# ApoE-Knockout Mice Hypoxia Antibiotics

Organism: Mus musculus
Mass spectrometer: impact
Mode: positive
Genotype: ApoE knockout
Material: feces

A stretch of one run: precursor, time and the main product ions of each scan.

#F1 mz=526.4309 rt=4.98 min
m/z;Abundance
86.0973;0.141
89.0616;0.155
98.9868;0.093
104.1068;0.258
105.1109;0.161
124.9994;0.073
130.0635;0.066
133.0848;0.322
144.9277;0.075
162.9844;0.082
170.0610;0.086
173.0265;0.097
177.1131;0.095
184.0731;1.000
185.0752;0.157
195.1223;0.066
199.0349;0.057
199.1653;0.073
201.0471;0.066
203.0171;0.073
240.9474;0.079
258.1202;0.139
300.2912;0.064
327.2010;0.110
328.2056;0.062
333.1332;0.068
337.2075;0.091
341.3085;0.210
344.8581;0.071
352.2714;0.068
353.3144;0.066
354.1876;0.066
354.2954;0.088
366.3239;0.104
465.3009;0.066
524.3599;0.071

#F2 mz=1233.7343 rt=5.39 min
m/z;Abundance
78.0323;0.011
93.9207;0.012
96.0460;0.013
97.0292;0.021
125.1308;0.011
126.0551;0.034
127.0576;0.011
138.0545;0.089
139.0578;0.016
144.0662;0.101
168.0649;0.081
169.0653;0.014
184.0740;0.019
186.0763;0.457
187.0796;0.070
203.7721;0.012
204.0865;0.856
205.0888;0.072
206.0875;0.015
244.2241;0.016
277.2088;0.012
324.1086;0.013
366.1394;1.000
367.0971;0.022
367.1436;0.256
368.1412;0.036
492.1729;0.017
526.3895;0.013
526.4825;0.053
527.4769;0.014
528.1984;0.013
544.4166;0.016
544.4908;0.072
545.4920;0.063
780.5490;0.022
844.1381;0.012

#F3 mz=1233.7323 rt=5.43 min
m/z;Abundance
84.0456;0.029
85.0288;0.029
86.0972;0.026
96.0477;0.023
98.0586;0.030
126.0525;0.027
138.0550;0.032
139.0566;0.025
144.0129;0.022
144.0466;0.025
144.0675;0.124
145.0547;0.023
146.9841;0.045
168.0681;0.105
184.0713;0.045
186.0755;0.368
187.0757;0.068
204.0866;0.819
205.0890;0.121
206.0939;0.037
254.2825;0.022
366.1394;1.000
367.0520;0.029
367.1417;0.152
368.1444;0.036
483.8235;0.022
544.4905;0.075
545.5023;0.031
546.4960;0.022
727.4453;0.022
780.5485;0.056
782.5635;0.029
784.5536;0.027
808.5764;0.025
823.6036;0.024
877.1907;0.022

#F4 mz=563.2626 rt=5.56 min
m/z;Abundance
104.1081;0.199
105.1144;0.039
106.0639;0.063
116.0760;0.036
124.9987;0.036
128.0561;0.055
135.1239;0.037
164.9189;0.050
181.0289;0.035
184.0723;0.237
185.0764;0.032
206.0156;0.036
213.1245;0.111
252.2722;0.022
264.2669;0.153
265.2713;0.035
272.1623;0.037
282.2672;0.026
292.2632;0.040
292.3076;0.073
327.1669;0.031
335.1629;0.025
367.3247;0.039
431.2325;0.026
470.3571;0.032
486.2265;0.032
490.2262;0.031
492.2539;0.034
502.3413;0.035
503.2322;0.031
504.1792;0.028
504.2495;0.057
505.2654;0.022
548.2679;0.040
549.2849;0.036
563.2635;1.000

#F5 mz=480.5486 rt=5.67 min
m/z;Abundance
104.1083;0.046
128.9372;0.049
155.0175;0.049
165.0925;0.048
173.0212;0.054
184.0732;0.049
223.0639;0.045
256.3022;0.033
257.3054;0.054
302.1377;0.052
319.1623;0.045
341.2689;0.034
372.4203;0.046
383.2839;0.031
470.7289;0.049
478.2418;0.046
480.5489;1.000

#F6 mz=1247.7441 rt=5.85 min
m/z;Abundance
97.0300;0.087
98.0684;0.083
126.0566;0.083
144.0644;0.258
145.0685;0.064
146.9812;0.131
159.0928;0.078
168.0679;0.072
184.0734;0.085
185.0754;0.068
186.0746;0.294
187.0817;0.066
204.0857;0.670
205.0922;0.093
206.0914;0.062
366.0762;0.085
366.1387;1.000
367.1432;0.352
368.1134;0.062
378.7766;0.062
450.2274;0.068
540.5012;0.078
558.5154;0.141
560.5293;0.068
597.5010;0.083
721.4771;0.117
721.5386;0.066
722.4827;0.064
723.5002;0.097
724.4890;0.076
780.5547;0.253
781.5532;0.137
782.5585;0.145
783.5528;0.099
958.1503;0.064
978.1076;0.064

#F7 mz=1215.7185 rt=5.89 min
m/z;Abundance
126.0563;0.057
144.0654;0.117
168.0441;0.034
168.0691;0.065
169.0666;0.027
184.0431;0.028
185.0720;0.034
186.0752;0.328
187.0766;0.057
204.0399;0.056
204.0870;0.970
205.0860;0.043
206.0983;0.037
222.0924;0.026
236.2341;0.032
264.2633;0.058
282.2801;0.038
366.0753;0.031
366.1383;1.000
366.1984;0.029
367.1437;0.207
368.1484;0.045
408.3130;0.032
478.4579;0.071
479.4731;0.030
490.4628;0.026
508.4717;0.075
509.4709;0.041
528.1956;0.052
532.5066;0.036
670.5308;0.039
672.5104;0.032
782.5730;0.026
1035.7051;0.039
1197.6981;0.035
1198.6763;0.036

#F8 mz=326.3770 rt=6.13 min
m/z;Abundance
124.0903;0.074
184.2084;0.059
186.1943;0.046
186.2226;0.515
187.2290;0.076
320.3906;0.056
326.3755;1.000

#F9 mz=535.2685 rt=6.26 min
m/z;Abundance
255.9906;0.042
309.1422;0.077
323.2701;0.040
393.2639;0.039
405.1642;0.040
419.2428;0.049
434.2352;0.065
435.1029;0.046
435.2006;0.029
435.2504;0.047
437.2031;0.052
437.2746;0.087
438.2780;0.064
447.2196;0.048
447.2636;0.039
449.2243;0.034
450.2237;0.036
450.2627;0.044
463.2434;0.038
463.2895;0.056
464.2857;0.042
465.2880;0.057
476.2480;0.043
480.2602;0.042
494.2759;0.051
507.2369;0.042
507.2748;0.078
508.2231;0.055
508.2701;0.078
509.2891;0.116
510.3087;0.056
511.3121;0.042
519.2883;0.044
520.2313;0.031
532.4675;0.030
535.2704;1.000

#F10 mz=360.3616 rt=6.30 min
m/z;Abundance
91.0544;0.507
92.0600;0.078
124.1212;0.078
229.0128;0.085
240.2709;0.073
268.2971;1.000
269.3040;0.243
270.3001;0.057
294.9844;0.083
319.1802;0.073
358.3734;0.060
360.3614;0.635

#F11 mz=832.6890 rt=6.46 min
m/z;Abundance
86.0943;0.061
125.0010;0.074
146.9827;0.511
184.0730;1.000
185.0739;0.072
264.2672;0.071
265.2564;0.056
282.2776;0.238
283.2638;0.119
300.2882;0.142
318.3004;0.058
361.2004;0.050
371.3646;0.060
625.5225;0.066
628.5204;0.052
634.5846;0.066
634.6213;0.062
645.4726;0.056
646.4905;0.223
647.4989;0.156
648.4970;0.081
649.5114;0.177
652.5368;0.062
652.6221;0.305
653.6196;0.133
670.6375;0.131
671.6316;0.075
769.4733;0.048
770.4818;0.128
771.4965;0.063
772.4963;0.048
773.5085;0.100
774.5212;0.072
775.5386;0.065
829.5408;0.145
830.5631;0.050

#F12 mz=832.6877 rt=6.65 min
m/z;Abundance
86.0972;0.042
125.0023;0.040
127.0336;0.043
133.1015;0.040
146.9812;0.200
164.9920;0.066
184.0736;1.000
185.0782;0.165
247.2049;0.040
252.2715;0.076
264.2682;0.114
265.2514;0.082
282.2797;0.475
283.2806;0.099
300.2906;0.272
301.2895;0.067
318.3019;0.043
319.2809;0.066
370.3678;0.096
412.3782;0.053
492.7473;0.040
496.3875;0.040
616.5977;0.043
628.5771;0.040
634.6136;0.127
647.8189;0.042
649.5207;0.170
650.4984;0.073
652.6274;0.440
653.6237;0.188
654.6255;0.110
670.6380;0.199
671.6387;0.100
672.6482;0.041
773.5132;0.041
775.5181;0.056

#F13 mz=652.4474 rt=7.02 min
m/z;Abundance
82.8958;0.018
87.9922;0.018
91.0596;0.020
101.0568;0.020
133.0865;0.021
142.0109;0.017
147.0546;0.020
149.1290;0.018
162.0894;0.022
184.0030;0.020
184.0726;0.172
185.0797;0.045
189.1602;0.019
190.1202;0.023
203.1317;0.023
211.2420;0.019
218.1532;0.946
219.0757;0.023
219.1568;0.152
227.1181;0.020
250.2636;0.020
257.2220;0.029
260.1879;0.021
313.1819;0.020
370.3826;0.025
372.7318;0.021
379.2457;0.020
421.8633;0.023
429.1173;0.020
435.3008;1.000
436.3039;0.366
437.3055;0.074
586.5151;0.022
636.4167;0.018
637.4426;0.025
649.4433;0.021

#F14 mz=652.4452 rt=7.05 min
m/z;Abundance
84.0839;0.028
100.1121;0.020
108.0418;0.021
147.1173;0.022
148.0746;0.021
160.0561;0.018
160.8810;0.025
176.1075;0.017
178.1236;0.031
184.0738;0.104
184.1731;0.024
202.1185;0.032
203.1242;0.014
218.1537;1.000
219.1530;0.089
220.1624;0.042
258.1809;0.018
293.1300;0.019
306.3160;0.019
375.2540;0.021
416.1482;0.019
430.1030;0.019
432.2999;0.022
433.2933;0.016
434.9746;0.017
435.2992;0.904
435.3832;0.013
436.2294;0.018
436.3027;0.286
437.3110;0.048
632.3710;0.015
636.4089;0.016
636.6006;0.017
637.4064;0.034
650.5490;0.013

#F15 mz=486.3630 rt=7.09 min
m/z;Abundance
123.1141;0.242
257.3003;0.140
272.2020;0.166
282.2759;0.178
300.2856;0.185
321.1101;0.159
394.4378;0.204
483.3463;0.204
483.4499;0.134
483.5550;0.344
484.3208;0.147
486.3610;1.000

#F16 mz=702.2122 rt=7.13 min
m/z;Abundance
147.0648;0.052
149.0450;0.101
167.0559;0.186
184.0744;0.229
223.0639;0.402
224.0625;0.075
225.0434;0.179
226.0453;0.063
239.0948;0.065
266.9976;0.088
268.9783;0.073
281.0521;0.107
285.0118;0.369
286.0063;0.065
287.0045;0.089
297.0815;0.114
298.0783;0.047
299.0604;0.628
300.0656;0.178
301.0629;0.144
303.0198;0.140
341.0219;0.204
342.0178;0.056
355.0701;1.000
356.0683;0.335
357.0719;0.190
359.0289;0.449
360.0294;0.212
361.0208;0.090
371.0998;0.220
372.1013;0.131
373.0865;0.179
374.0755;0.051
429.0886;0.240
430.0927;0.102
445.1166;0.119

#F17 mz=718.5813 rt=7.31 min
m/z;Abundance
86.0935;0.042
109.1022;0.067
124.9994;0.037
137.1331;0.070
184.0728;1.000
185.0781;0.063
197.0912;0.043
213.1711;0.038
231.1575;0.047
239.2374;0.052
256.2619;0.088
264.2660;0.263
265.2510;0.091
282.2219;0.048
282.2783;0.362
283.2767;0.046
300.2896;0.369
301.2905;0.104
318.2972;0.133
319.3087;0.111
389.2504;0.055
420.7394;0.053
487.3167;0.041
520.5124;0.118
521.5106;0.079
538.5177;0.441
539.5174;0.310
540.5155;0.063
554.3563;0.040
555.5009;0.041
556.5255;0.275
557.5259;0.072
558.5356;0.040
577.5219;0.060
578.5198;0.041
715.5244;0.043

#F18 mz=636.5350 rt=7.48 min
m/z;Abundance
107.0898;0.120
122.0603;0.086
149.1315;0.091
185.1583;0.089
193.1912;0.077
196.9766;0.096
213.0287;0.084
236.2336;0.084
249.2022;0.074
250.2499;0.062
255.2304;0.065
264.2699;0.124
276.2785;0.050
282.2781;0.072
283.2277;0.081
283.2590;0.129
311.2882;0.048
325.7097;0.084
332.2856;0.115
336.3176;0.074
356.0679;0.100
394.3430;0.091
418.3818;0.072
433.2532;0.086
572.5340;0.177
572.6164;0.084
573.4981;0.053
573.5356;0.278
573.5937;0.072
614.3155;0.074
615.6291;0.072
634.5766;0.156
636.5343;1.000

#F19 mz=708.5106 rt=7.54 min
m/z;Abundance
95.0842;0.071
109.0669;0.084
115.0767;0.073
138.0471;0.100
184.0740;0.521
186.0753;0.093
317.8333;0.082
339.3298;0.069
350.2188;0.075
383.1373;0.106
439.1671;0.078
439.2024;0.302
469.2786;0.082
495.2614;0.916
496.2274;0.131
496.2705;0.335
497.2719;0.084
531.3906;0.078
534.3234;0.080
551.1867;0.093
551.3278;1.000
552.2621;0.129
552.3295;0.468
553.3377;0.135
557.3242;0.078
606.7871;0.073
607.3867;0.962
608.3860;0.288
609.4047;0.151
629.3965;0.073
651.5550;0.075
663.4522;0.790
664.4515;0.133
665.4505;0.089
688.3691;0.080
706.5281;0.102

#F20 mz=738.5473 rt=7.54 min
m/z;Abundance
89.0565;0.092
124.9950;0.079
157.1197;0.102
163.1573;0.084
176.1498;0.084
184.0727;0.525
185.0749;0.158
186.0764;0.087
200.1052;0.094
267.0586;0.074
437.2325;0.077
460.2761;0.092
538.9780;0.074
551.4960;0.049
679.5988;0.079
735.5640;0.129
736.5491;0.064
738.5507;1.000

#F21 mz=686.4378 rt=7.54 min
m/z;Abundance
146.9871;0.022
151.1396;0.025
175.1325;0.023
184.0743;0.021
215.1440;0.021
233.1686;0.019
247.2538;0.020
249.0010;0.019
255.2044;0.023
264.2785;0.018
301.3049;0.019
319.1781;0.014
339.3518;0.021
357.2245;0.015
496.2773;0.021
497.2614;0.030
552.3234;0.021
553.3318;0.026
554.3337;0.033
569.3711;0.023
578.6075;0.021
605.6019;0.015
610.4193;0.030
611.4020;0.024
666.4511;0.027
667.6220;0.013
676.3944;0.022
683.3834;0.013
683.4853;0.018
686.4393;1.000

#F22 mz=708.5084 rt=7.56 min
m/z;Abundance
81.0693;0.064
117.0804;0.060
170.9971;0.064
175.1305;0.072
184.0716;0.281
185.0814;0.066
198.0819;0.068
239.0900;0.062
262.2444;0.076
373.0546;0.084
379.3202;0.130
383.1454;0.175
418.8744;0.062
439.1971;0.297
440.1998;0.072
441.1986;0.074
486.2749;0.060
494.7339;0.060
495.1583;0.088
495.2649;0.775
495.9881;0.060
496.2691;0.311
497.2709;0.094
535.3914;0.066
539.3197;0.062
551.3263;0.868
552.3287;0.364
553.3295;0.096
607.3922;1.000
607.8809;0.096
608.3918;0.385
609.3928;0.096
663.4473;0.510
664.4568;0.267
665.4583;0.092
705.4005;0.066

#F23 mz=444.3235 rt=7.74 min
m/z;Abundance
108.0445;0.172
136.0765;0.087
137.0779;0.050
139.0762;0.056
151.0833;0.048
165.0546;0.056
177.1078;0.056
228.1879;0.050
238.1304;0.056
239.0502;0.048
251.1550;0.053
268.1922;0.048
277.1043;0.073
280.1143;0.051
290.2971;0.059
293.2223;0.059
293.2449;0.057
300.1750;0.050
303.1841;0.048
308.2401;0.060
316.0784;0.057
317.1782;0.045
345.2264;0.067
347.2123;0.043
360.2276;0.042
373.2434;0.056
374.2538;0.067
375.2536;0.040
386.2494;0.113
387.2551;0.050
388.2662;0.132
389.2537;0.043
401.2657;0.081
402.2722;0.068
442.3650;0.053
444.3252;1.000

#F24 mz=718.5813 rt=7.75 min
m/z;Abundance
87.0717;0.082
97.0633;0.059
109.0986;0.094
111.1168;0.073
127.0426;0.059
133.0878;0.055
135.1195;0.066
167.1418;0.055
175.1311;0.057
184.0740;0.347
184.2084;0.053
198.9996;0.062
233.1813;0.059
254.2838;0.087
266.2829;0.283
267.2879;0.174
272.2596;0.130
273.2635;0.087
282.2704;0.075
284.0172;0.059
284.2949;0.237
285.2992;0.139
302.3024;0.062
303.3124;0.053
463.2544;0.053
520.5081;0.053
520.9850;0.053
521.5094;0.126
538.5151;1.000
539.3775;0.057
539.5203;0.429
540.5253;0.137
556.5343;0.196
557.5242;0.098
577.5073;0.077
715.4830;0.057

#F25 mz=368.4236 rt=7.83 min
m/z;Abundance
157.0998;0.078
161.1313;0.071
176.0943;0.074
214.0472;0.069
311.2909;0.106
324.3249;0.053
352.1744;0.081
368.4231;1.000
